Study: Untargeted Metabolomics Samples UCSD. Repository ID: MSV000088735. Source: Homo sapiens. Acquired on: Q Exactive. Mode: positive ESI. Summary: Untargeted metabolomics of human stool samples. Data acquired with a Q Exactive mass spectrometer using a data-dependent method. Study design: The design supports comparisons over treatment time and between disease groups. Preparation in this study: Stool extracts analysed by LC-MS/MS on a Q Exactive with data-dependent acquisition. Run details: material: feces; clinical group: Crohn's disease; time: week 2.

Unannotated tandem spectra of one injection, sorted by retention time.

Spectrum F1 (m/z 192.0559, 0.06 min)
strong (>30%): 151.0292 169.0397
medium (5-30%): 107.9599 128.0195 149.0135 153.0273 167.0240 171.0379 179.0354
weak (<5%): 87.0917

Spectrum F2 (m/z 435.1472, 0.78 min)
strong (>30%): 435.1471
medium (5-30%): 70.0654 84.0809 85.0284 91.0388 149.0236 303.1044
weak (<5%): 61.9109 168.0578 340.0066

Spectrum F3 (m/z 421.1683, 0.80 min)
strong (>30%): 421.1679
medium (5-30%): 70.0655 72.0810 86.0965 94.1082 102.0549 138.0141 241.8727 317.8538 385.0595

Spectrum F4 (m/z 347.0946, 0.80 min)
strong (>30%): 347.0947
medium (5-30%): 84.0810 86.0964 189.0872 199.0715 201.1237 217.0818 225.0755 278.8607 280.9235

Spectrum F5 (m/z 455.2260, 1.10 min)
strong (>30%): 251.1366
medium (5-30%): 116.0707 138.0529 154.0839 229.1548 252.1404
weak (<5%): 86.0965 227.0792

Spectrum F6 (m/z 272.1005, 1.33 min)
strong (>30%): 272.1004
medium (5-30%): 84.9597 90.9767 174.9000 192.9110 214.9177 220.9053 248.9005
weak (<5%): 91.8914 232.9288

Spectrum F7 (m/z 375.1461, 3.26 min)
strong (>30%): 375.1464
medium (5-30%): 86.0966 90.9766 91.8922 171.0581 203.0824 217.1232 245.0922 342.2847 345.1447

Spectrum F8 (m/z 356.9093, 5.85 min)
strong (>30%): 90.9766 220.9345
medium (5-30%): 288.9219

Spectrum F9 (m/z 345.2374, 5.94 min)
strong (>30%): 345.2375
weak (<5%): 89.0598 90.9767 303.2402

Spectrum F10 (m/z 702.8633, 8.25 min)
strong (>30%): 90.9766 158.9641 226.9514
medium (5-30%): 362.9259
weak (<5%): 294.9383

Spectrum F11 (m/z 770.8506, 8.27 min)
strong (>30%): 90.9766 158.9641 226.9514
medium (5-30%): 59.0496 91.8908 110.9239 293.8253 362.9269 430.9120 437.2524

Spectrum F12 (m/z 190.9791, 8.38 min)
strong (>30%): 105.9631 110.0088 128.0194
medium (5-30%): 82.0139 100.0244 107.9599 121.9663 123.9646 146.0300 149.9529
